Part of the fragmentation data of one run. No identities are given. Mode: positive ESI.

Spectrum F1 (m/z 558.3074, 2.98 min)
<pre>
- 236.139:100
- 264.135:60
- 215.139:46
- 151.049:44
- 219.114:35
- 163.048:34
- 86.093:32
- 200.139:27
- 101.068:26
- 120.080:23
</pre>

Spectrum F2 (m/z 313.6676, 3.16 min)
<pre>
- 273.134:100
- 116.069:81
- 178.061:66
- 206.055:63
- 301.134:47
- 160.051:25
- 188.045:21
- 86.094:18
- 132.055:10
- 217.071:10
</pre>

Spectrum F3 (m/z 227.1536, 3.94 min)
<pre>
- 227.151:100
- 184.984:14
- 133.977:9
- 161.973:9
- 211.110:9
- 213.137:9
- 135.987:8
- 119.082:8
- 206.042:8
- 220.935:8
</pre>

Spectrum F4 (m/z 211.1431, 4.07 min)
<pre>
- 211.141:100
- 86.094:13
- 98.058:11
- 138.125:10
- 84.958:10
- 154.070:5
- 168.033:5
- 150.956:4
- 114.093:4
- 161.131:3
</pre>

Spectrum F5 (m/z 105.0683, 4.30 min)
<pre>
- 105.068:100
- 99.023:15
- 81.011:12
- 103.050:5
</pre>

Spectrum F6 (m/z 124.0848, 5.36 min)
<pre>
- 124.085:100
- 84.959:15
- 116.968:11
- 101.947:5
- 104.006:5
</pre>

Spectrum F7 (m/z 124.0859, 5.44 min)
<pre>
- 124.084:100
- 103.940:13
- 90.948:12
- 108.033:11
- 116.974:10
- 84.955:10
- 106.074:10
- 95.043:8
</pre>

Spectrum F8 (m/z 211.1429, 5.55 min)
<pre>
- 211.139:100
- 86.094:52
- 152.128:7
- 168.070:6
- 115.091:6
- 138.119:6
- 114.092:6
- 154.076:6
- 183.145:6
- 139.122:5
</pre>

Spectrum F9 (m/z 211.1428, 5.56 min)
<pre>
- 211.141:100
- 86.096:12
- 155.151:8
- 110.084:7
- 138.122:7
- 154.069:6
- 97.062:6
- 112.098:6
- 186.915:5
- 98.059:5
</pre>

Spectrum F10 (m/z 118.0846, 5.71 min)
<pre>
- 118.085:100
- 76.932:23
- 94.945:12
- 112.953:8
- 104.966:5
</pre>

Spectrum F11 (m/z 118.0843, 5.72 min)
<pre>
- 118.084:100
- 76.929:28
- 94.942:17
- 100.040:8
- 93.952:7
- 112.947:6
</pre>

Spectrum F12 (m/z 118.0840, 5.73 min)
<pre>
- 118.084:100
- 94.945:17
- 76.933:13
- 115.960:5
- 112.952:4
</pre>

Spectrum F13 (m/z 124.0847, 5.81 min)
<pre>
- 124.085:100
- 105.032:17
- 106.071:8
- 83.051:7
- 113.961:5
</pre>

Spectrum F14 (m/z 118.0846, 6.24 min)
<pre>
- 118.084:100
- 107.017:9
- 85.007:8
- 84.005:7
- 115.932:6
- 75.925:5
- 94.944:4
</pre>

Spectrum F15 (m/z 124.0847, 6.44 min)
<pre>
- 124.085:100
- 106.073:13
- 116.963:9
- 115.950:6
- 83.058:5
</pre>

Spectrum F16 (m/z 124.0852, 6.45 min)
<pre>
- 124.084:100
- 115.962:14
- 116.971:13
- 106.072:7
- 92.948:6
- 79.050:5
- 83.052:4
- 114.904:4
- 117.894:4
</pre>

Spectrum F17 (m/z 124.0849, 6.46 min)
<pre>
- 124.085:100
- 106.075:12
- 116.956:10
- 82.061:6
- 80.049:5
- 115.962:4
</pre>

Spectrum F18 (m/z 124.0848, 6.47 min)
<pre>
- 124.085:100
- 108.042:7
- 83.059:6
- 105.029:5
- 116.970:5
- 84.054:4
</pre>

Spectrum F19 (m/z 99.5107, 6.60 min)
<pre>
- 97.008:100
- 99.511:88
- 88.003:75
</pre>

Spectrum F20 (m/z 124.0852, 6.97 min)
<pre>
- 124.086:100
- 116.972:11
- 84.055:10
- 83.061:8
- 105.030:8
</pre>

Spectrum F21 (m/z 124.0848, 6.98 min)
<pre>
- 124.085:100
- 83.060:15
- 106.064:10
- 74.934:7
- 116.968:7
- 115.957:6
</pre>

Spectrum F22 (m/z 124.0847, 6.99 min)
<pre>
- 124.085:100
- 83.060:14
- 106.066:7
- 82.066:4
</pre>

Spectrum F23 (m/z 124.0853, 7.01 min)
<pre>
- 124.085:100
- 83.059:17
</pre>

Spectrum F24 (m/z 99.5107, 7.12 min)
<pre>
- 97.007:100
- 88.001:7
- 98.003:5
</pre>

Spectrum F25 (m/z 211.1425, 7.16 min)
<pre>
- 211.140:100
- 86.096:12
- 138.133:10
- 166.125:9
- 154.067:8
- 161.967:8
- 183.159:7
- 102.943:7
- 137.066:6
- 192.093:6
</pre>

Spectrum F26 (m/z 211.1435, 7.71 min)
<pre>
- 211.141:100
- 86.095:17
- 138.125:11
- 151.084:7
- 98.047:6
- 114.089:5
- 158.098:5
- 112.094:5
- 81.056:5
- 140.146:4
</pre>

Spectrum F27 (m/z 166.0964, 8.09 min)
<pre>
- 166.095:100
- 124.083:59
- 84.040:11
- 107.061:8
- 125.069:8
- 83.059:8
- 150.067:6
- 139.919:5
- 139.121:5
</pre>

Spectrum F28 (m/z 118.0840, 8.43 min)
<pre>
- 118.084:100
- 93.961:12
- 112.955:9
- 94.942:8
- 100.111:5
- 77.945:4
</pre>

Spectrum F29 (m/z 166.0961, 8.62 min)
<pre>
- 166.095:100
- 124.086:89
- 125.081:27
- 139.122:11
- 148.088:11
- 107.059:11
- 95.059:11
- 133.972:8
- 149.027:8
- 137.098:7
</pre>

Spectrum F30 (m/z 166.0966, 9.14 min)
<pre>
- 124.084:100
- 166.095:94
- 148.089:12
- 125.074:10
- 107.059:9
- 85.079:9
- 148.964:9
- 139.122:7
</pre>

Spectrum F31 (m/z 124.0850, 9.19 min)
<pre>
- 124.085:100
- 83.060:4
- 107.058:1
</pre>

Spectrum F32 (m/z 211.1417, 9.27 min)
<pre>
- 211.143:100
- 154.067:12
- 114.089:10
- 168.081:8
- 171.091:4
</pre>

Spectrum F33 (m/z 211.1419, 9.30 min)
<pre>
- 211.141:100
- 86.096:13
- 98.057:11
- 137.072:8
- 169.076:8
- 173.099:7
- 196.092:7
- 175.974:6
- 183.130:4
</pre>

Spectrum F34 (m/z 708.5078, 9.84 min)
<pre>
- 663.452:100
- 495.265:70
- 664.453:45
- 439.201:43
- 607.386:24
- 327.076:23
- 383.139:20
- 496.270:19
- 551.323:15
- 608.390:12
</pre>

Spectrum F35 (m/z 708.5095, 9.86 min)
<pre>
- 663.451:100
- 495.264:61
- 664.455:37
- 439.202:31
- 327.075:25
- 607.388:24
- 496.266:19
- 383.137:17
- 551.325:15
- 251.044:10
</pre>

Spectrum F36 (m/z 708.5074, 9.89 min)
<pre>
- 663.451:100
- 495.261:45
- 664.458:32
- 327.073:24
- 607.385:24
- 439.200:23
- 496.267:18
- 551.329:10
- 440.203:10
- 608.395:9
</pre>

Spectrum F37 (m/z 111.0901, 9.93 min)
<pre>
- 111.091:100
- 97.008:29
- 106.012:22
- 109.017:12
- 98.005:9
</pre>

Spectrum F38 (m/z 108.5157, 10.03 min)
<pre>
- 97.008:100
- 87.002:96
- 96.007:61
- 105.014:28
- 106.013:24
- 88.003:17
- 98.010:16
- 95.011:15
- 86.001:13
- 96.983:10
</pre>

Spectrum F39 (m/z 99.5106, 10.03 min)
<pre>
- 97.007:100
- 88.002:47
- 98.007:21
- 89.000:8
- 74.936:5
- 78.994:5
- 87.003:5
- 96.009:3
- 92.944:3
- 77.985:3
</pre>

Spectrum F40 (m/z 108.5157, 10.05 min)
<pre>
- 87.003:100
- 96.008:62
- 105.013:22
- 106.014:16
- 97.009:14
- 77.997:8
- 95.011:7
- 99.946:5
- 86.003:4
- 88.003:4
</pre>

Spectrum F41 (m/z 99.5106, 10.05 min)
<pre>
- 97.008:100
- 88.003:37
- 98.005:20
- 96.007:19
- 87.001:16
- 78.998:8
- 74.935:6
- 89.002:6
- 83.996:4
- 90.948:3
</pre>

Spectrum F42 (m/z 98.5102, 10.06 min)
<pre>
- 87.002:100
- 96.007:86
- 97.009:31
- 88.002:19
- 77.997:8
- 86.010:5
- 90.947:4
- 88.995:4
- 81.935:3
- 88.032:3
</pre>

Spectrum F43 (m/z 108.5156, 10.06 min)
<pre>
- 96.007:100
- 87.003:90
- 95.009:15
- 105.011:10
- 86.003:7
- 106.013:5
- 97.008:5
- 88.006:3
- 96.069:3
- 98.007:3
</pre>

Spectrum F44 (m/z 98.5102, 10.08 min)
<pre>
- 87.003:100
- 96.008:96
- 97.008:14
- 86.006:12
- 88.002:11
- 95.009:7
- 96.063:4
- 94.945:3
- 88.949:3
- 90.942:2
</pre>

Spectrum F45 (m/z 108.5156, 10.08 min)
<pre>
- 96.007:100
- 87.003:87
- 86.004:24
- 77.996:15
- 99.945:8
- 95.011:7
- 97.008:6
- 98.007:3
- 88.012:3
- 95.981:3
</pre>

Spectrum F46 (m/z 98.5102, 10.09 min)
<pre>
- 87.003:100
- 96.008:94
- 97.009:6
- 88.004:6
- 77.998:6
- 88.023:3
</pre>

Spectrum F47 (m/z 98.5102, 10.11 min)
<pre>
- 96.007:100
- 87.002:97
- 97.007:7
- 77.997:7
- 88.002:5
- 87.077:4
- 95.016:4
- 86.007:3
- 90.947:2
</pre>

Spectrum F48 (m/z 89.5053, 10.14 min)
<pre>
- 87.002:100
- 77.997:14
- 86.005:7
</pre>

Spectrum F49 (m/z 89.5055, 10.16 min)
<pre>
- 87.002:100
- 77.997:13
- 86.006:7
- 88.001:3
</pre>

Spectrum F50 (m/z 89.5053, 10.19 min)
<pre>
- 87.003:100
- 77.996:6
- 86.004:5
</pre>

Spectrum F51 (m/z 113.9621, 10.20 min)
<pre>
- 90.946:100
- 113.962:74
- 100.942:24
- 108.957:22
- 99.006:2
</pre>

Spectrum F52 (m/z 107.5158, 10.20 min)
<pre>
- 95.009:100
- 87.003:92
- 96.007:59
- 86.004:43
- 104.015:25
- 91.020:18
- 85.987:17
- 76.999:13
- 98.012:12
- 88.921:11
</pre>

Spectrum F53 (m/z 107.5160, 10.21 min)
<pre>
- 86.005:100
- 96.009:99
- 87.001:71
- 95.009:58
- 88.931:24
- 99.948:16
</pre>

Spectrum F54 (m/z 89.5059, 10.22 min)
<pre>
- 87.003:100
- 86.005:6
- 77.998:4
</pre>

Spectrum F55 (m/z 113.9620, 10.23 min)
<pre>
- 90.946:100
- 113.962:91
- 100.941:25
- 108.955:23
- 108.010:3
- 89.963:2
</pre>

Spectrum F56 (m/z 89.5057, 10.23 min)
<pre>
- 87.003:100
- 77.997:11
- 86.003:6
- 82.995:2
</pre>

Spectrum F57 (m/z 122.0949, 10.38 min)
<pre>
- 105.068:100
- 99.946:22
- 90.947:14
- 100.940:11
- 96.041:10
- 115.942:9
- 79.015:9
- 77.036:8
- 97.027:8
- 99.019:8
</pre>

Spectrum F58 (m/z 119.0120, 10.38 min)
<pre>
- 96.006:100
- 95.014:84
- 113.961:71
- 119.013:71
- 98.016:70
- 104.036:61
- 105.014:61
- 94.933:55
- 112.977:52
- 106.937:50
</pre>

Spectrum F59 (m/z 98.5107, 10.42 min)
<pre>
- 87.002:100
- 96.007:69
- 95.009:8
- 90.933:6
- 97.009:6
- 86.006:6
- 96.107:4
</pre>

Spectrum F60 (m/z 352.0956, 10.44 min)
<pre>
- 329.074:100
- 281.063:46
- 285.115:24
- 211.009:23
- 285.083:22
- 311.384:17
- 196.994:16
- 287.034:16
- 172.008:16
- 157.991:15
</pre>

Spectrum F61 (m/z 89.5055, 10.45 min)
<pre>
- 87.003:100
- 78.005:6
- 86.003:5
</pre>

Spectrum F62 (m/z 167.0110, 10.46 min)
<pre>
- 84.958:100
- 125.985:24
- 124.085:20
- 143.997:20
- 140.951:17
- 140.972:13
- 124.108:12
- 125.088:12
- 125.958:11
- 133.975:10
</pre>

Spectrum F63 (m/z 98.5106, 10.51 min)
<pre>
- 96.007:100
- 87.003:91
- 95.011:12
- 87.048:10
</pre>

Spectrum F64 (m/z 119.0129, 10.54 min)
<pre>
- 113.959:100
- 119.011:76
- 115.965:64
- 83.918:62
- 94.943:60
- 97.025:56
- 96.007:54
- 97.951:42
- 100.943:42
- 76.929:40
</pre>

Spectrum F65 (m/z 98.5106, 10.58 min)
<pre>
- 87.004:100
- 96.007:23
- 88.027:9
- 86.005:8
- 88.967:6
- 90.949:5
</pre>

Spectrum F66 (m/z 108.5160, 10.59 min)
<pre>
- 96.008:100
- 87.002:94
- 86.004:16
- 95.008:15
- 100.939:14
- 74.933:11
- 77.999:7
- 86.929:7
- 80.993:6
- 82.994:6
</pre>

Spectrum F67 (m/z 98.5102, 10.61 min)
<pre>
- 87.002:100
- 96.008:84
- 86.004:22
- 97.009:17
- 90.945:14
- 88.005:8
- 82.994:8
- 87.049:6
- 77.002:6
- 79.001:5
</pre>

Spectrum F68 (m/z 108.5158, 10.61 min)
<pre>
- 96.007:100
- 87.002:83
- 95.010:23
- 77.995:12
- 82.996:11
- 81.998:11
- 90.942:11
- 96.096:11
</pre>

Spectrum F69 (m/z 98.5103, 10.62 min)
<pre>
- 87.002:100
- 96.007:65
- 95.013:14
- 79.016:8
- 97.001:5
- 90.944:5
- 89.963:4
</pre>

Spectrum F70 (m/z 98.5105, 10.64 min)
<pre>
- 87.003:100
- 96.007:83
- 95.010:8
- 97.008:6
</pre>

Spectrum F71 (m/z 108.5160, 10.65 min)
<pre>
- 87.002:100
- 96.008:36
- 106.944:8
- 77.994:6
- 99.946:4
</pre>

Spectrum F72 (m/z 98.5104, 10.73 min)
<pre>
- 87.003:100
- 96.009:81
- 76.998:16
</pre>

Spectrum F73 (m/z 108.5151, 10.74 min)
<pre>
- 87.002:100
- 96.007:56
- 105.012:19
- 86.002:11
- 78.001:10
- 87.072:8
- 100.077:4
</pre>

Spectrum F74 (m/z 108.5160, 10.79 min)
<pre>
- 87.002:100
- 96.007:79
- 86.007:18
- 106.940:10
- 86.920:8
- 95.011:8
- 87.102:7
</pre>

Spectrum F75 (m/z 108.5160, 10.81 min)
<pre>
- 87.002:100
- 96.008:85
- 86.007:20
- 105.014:15
- 97.011:12
- 96.123:10
- 77.997:6
- 88.006:6
- 96.996:6
- 106.013:6
</pre>

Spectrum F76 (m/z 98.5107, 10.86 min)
<pre>
- 87.002:100
- 96.008:68
- 87.071:13
- 96.039:8
- 86.000:6
</pre>

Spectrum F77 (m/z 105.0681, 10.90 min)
<pre>
- 105.068:100
- 103.051:24
- 79.043:13
- 79.016:12
</pre>

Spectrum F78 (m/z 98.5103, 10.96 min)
<pre>
- 96.009:100
- 87.002:86
- 90.941:10
</pre>

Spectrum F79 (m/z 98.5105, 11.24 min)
<pre>
- 87.002:100
- 96.009:94
- 86.005:14
- 95.988:12
</pre>

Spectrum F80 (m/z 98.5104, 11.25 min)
<pre>
- 96.009:100
- 87.002:70
- 77.995:16
- 97.008:13
</pre>

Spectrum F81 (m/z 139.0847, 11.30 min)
<pre>
- 139.085:100
- 109.072:15
- 117.959:12
- 94.064:9
- 127.065:8
- 131.977:6
- 85.022:6
- 120.924:6
- 99.940:5
- 121.076:5
</pre>

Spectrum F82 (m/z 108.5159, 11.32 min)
<pre>
- 96.007:100
- 87.004:39
- 90.946:20
- 105.016:14
- 86.991:9
- 95.013:8
- 90.893:7
- 98.011:7
- 86.004:5
</pre>

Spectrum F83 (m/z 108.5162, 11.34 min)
<pre>
- 87.003:100
- 96.008:64
- 95.010:14
- 105.014:12
- 99.011:11
- 77.996:6
- 86.005:6
- 90.945:5
- 99.943:4
- 80.062:4
</pre>

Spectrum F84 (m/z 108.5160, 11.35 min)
<pre>
- 87.002:100
- 96.007:44
- 77.996:19
- 95.094:15
- 95.010:13
- 96.997:12
- 92.055:11
- 93.026:11
- 90.943:8
- 86.004:8
</pre>

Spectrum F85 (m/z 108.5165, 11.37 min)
<pre>
- 96.009:100
- 87.004:95
- 97.011:24
- 95.007:18
- 76.999:11
- 95.981:9
- 98.011:8
- 106.019:8
- 99.943:7
</pre>

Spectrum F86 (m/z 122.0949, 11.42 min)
<pre>
- 105.068:100
- 113.960:16
- 106.070:11
- 107.023:10
- 119.959:8
- 98.974:6
- 97.947:5
</pre>

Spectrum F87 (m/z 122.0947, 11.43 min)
<pre>
- 105.068:100
- 122.094:20
- 106.072:14
- 99.946:12
- 108.957:8
- 117.951:8
- 98.009:7
- 90.942:7
</pre>

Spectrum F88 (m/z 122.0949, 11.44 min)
<pre>
- 105.069:100
- 122.096:24
- 113.960:9
- 100.938:7
- 105.912:6
- 99.948:5
- 109.938:5
- 106.071:5
- 117.970:3
- 107.015:3
</pre>

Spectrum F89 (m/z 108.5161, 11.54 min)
<pre>
- 87.002:100
- 96.008:76
- 86.007:18
- 79.053:9
- 105.015:8
- 88.003:6
</pre>

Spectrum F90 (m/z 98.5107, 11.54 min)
<pre>
- 87.002:100
- 96.006:44
- 74.936:12
- 86.003:10
</pre>

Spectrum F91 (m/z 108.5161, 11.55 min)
<pre>
- 96.007:100
- 87.002:96
- 105.014:19
- 77.998:10
- 85.006:7
- 87.091:6
- 90.936:6
- 90.006:6
- 86.007:5
</pre>

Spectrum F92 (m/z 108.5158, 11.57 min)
<pre>
- 87.002:100
- 96.007:73
- 105.014:22
- 97.005:9
- 95.012:8
- 86.005:7
- 98.006:5
- 89.904:4
- 94.995:4
- 104.006:3
</pre>

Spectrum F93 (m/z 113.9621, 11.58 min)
<pre>
- 90.946:100
- 113.963:75
- 108.954:20
- 100.946:19
- 89.964:10
- 100.006:8
- 85.040:8
- 108.014:7
- 110.015:6
</pre>

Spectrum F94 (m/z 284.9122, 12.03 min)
<pre>
- 261.895:100
- 233.900:63
- 279.903:50
- 251.908:46
- 210.886:32
- 115.963:31
- 228.892:28
- 256.889:27
- 238.871:17
- 262.912:16
</pre>

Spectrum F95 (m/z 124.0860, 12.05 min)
<pre>
- 124.089:100
- 116.970:26
- 96.944:9
- 97.076:8
- 101.950:8
- 115.932:7
- 115.961:7
- 106.072:6
</pre>

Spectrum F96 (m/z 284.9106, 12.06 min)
<pre>
- 261.891:100
- 279.906:54
- 228.894:54
- 233.899:46
- 210.880:31
- 256.886:27
- 230.883:23
- 192.873:20
- 204.865:20
- 259.881:20
</pre>

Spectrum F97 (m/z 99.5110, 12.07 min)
<pre>
- 97.008:100
- 88.003:75
- 98.004:11
- 86.938:7
</pre>

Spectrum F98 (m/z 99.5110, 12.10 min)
<pre>
- 97.008:100
- 88.004:15
- 98.006:9
- 92.955:7
- 74.936:6
</pre>

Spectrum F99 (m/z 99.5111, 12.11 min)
<pre>
- 97.008:100
- 88.002:29
- 98.007:12
- 84.000:8
- 86.997:7
</pre>

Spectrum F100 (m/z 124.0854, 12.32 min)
<pre>
- 124.085:100
- 117.957:12
- 118.991:12
- 84.043:11
- 84.956:10
- 90.945:9
- 119.847:7
- 79.055:5
</pre>

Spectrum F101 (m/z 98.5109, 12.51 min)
<pre>
- 87.002:100
- 96.009:80
- 90.947:22
- 97.010:11
- 77.999:10
- 95.011:7
</pre>

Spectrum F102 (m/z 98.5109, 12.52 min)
<pre>
- 96.007:100
- 87.003:96
- 86.005:12
- 88.021:9
</pre>

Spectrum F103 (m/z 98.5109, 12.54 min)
<pre>
- 87.003:100
- 96.009:96
- 90.946:12
- 97.007:12
- 87.082:8
- 86.001:5
- 74.981:4
</pre>

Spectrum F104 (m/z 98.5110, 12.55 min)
<pre>
- 87.002:100
- 96.009:85
- 86.006:15
- 97.010:10
- 76.998:8
- 90.012:6
- 95.008:6
- 82.999:5
- 77.994:4
- 95.982:4
</pre>

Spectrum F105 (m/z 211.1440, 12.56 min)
<pre>
- 211.147:100
- 183.148:17
- 86.094:13
- 114.091:11
- 138.123:10
- 149.939:10
- 154.073:10
- 162.008:8
- 84.957:6
- 187.071:6
</pre>

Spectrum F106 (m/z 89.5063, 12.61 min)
<pre>
- 87.003:100
- 86.005:13
- 76.511:4
- 77.999:4
- 87.501:3
- 86.504:2
</pre>

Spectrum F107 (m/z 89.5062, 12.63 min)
<pre>
- 87.003:100
- 75.992:4
- 82.010:3
- 78.000:3
- 87.043:3
</pre>

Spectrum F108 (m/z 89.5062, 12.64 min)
<pre>
- 87.003:100
- 86.004:5
- 82.994:4
- 77.998:4
- 88.001:3
- 83.999:3
</pre>

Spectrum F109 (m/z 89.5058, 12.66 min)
<pre>
- 87.003:100
- 86.006:5
- 77.996:3
- 82.994:2
</pre>

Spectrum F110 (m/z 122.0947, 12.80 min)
<pre>
- 105.069:100
- 90.946:31
- 113.961:26
- 99.947:19
- 122.092:13
- 117.954:8
- 109.948:7
- 108.951:7
- 106.067:7
- 98.948:6
</pre>

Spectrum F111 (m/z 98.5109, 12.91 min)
<pre>
- 96.008:100
- 87.003:85
- 86.009:17
- 96.130:16
- 95.008:13
- 78.000:9
- 90.947:5
</pre>

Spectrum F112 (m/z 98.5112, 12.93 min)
<pre>
- 96.009:100
- 87.003:55
- 86.006:9
- 77.998:5
- 88.045:4
- 97.009:4
</pre>

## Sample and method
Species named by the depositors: Escherichia coli
Acquired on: maXis 4G
Preparation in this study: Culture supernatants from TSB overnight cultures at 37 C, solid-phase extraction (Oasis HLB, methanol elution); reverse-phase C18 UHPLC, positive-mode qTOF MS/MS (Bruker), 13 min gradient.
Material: culture supernatant
Medium: tryptic soy broth
Extract: solid-phase extraction, methanol eluate
Project: AMG Bloom Attack
Tags: bacteria, cultures, bloom
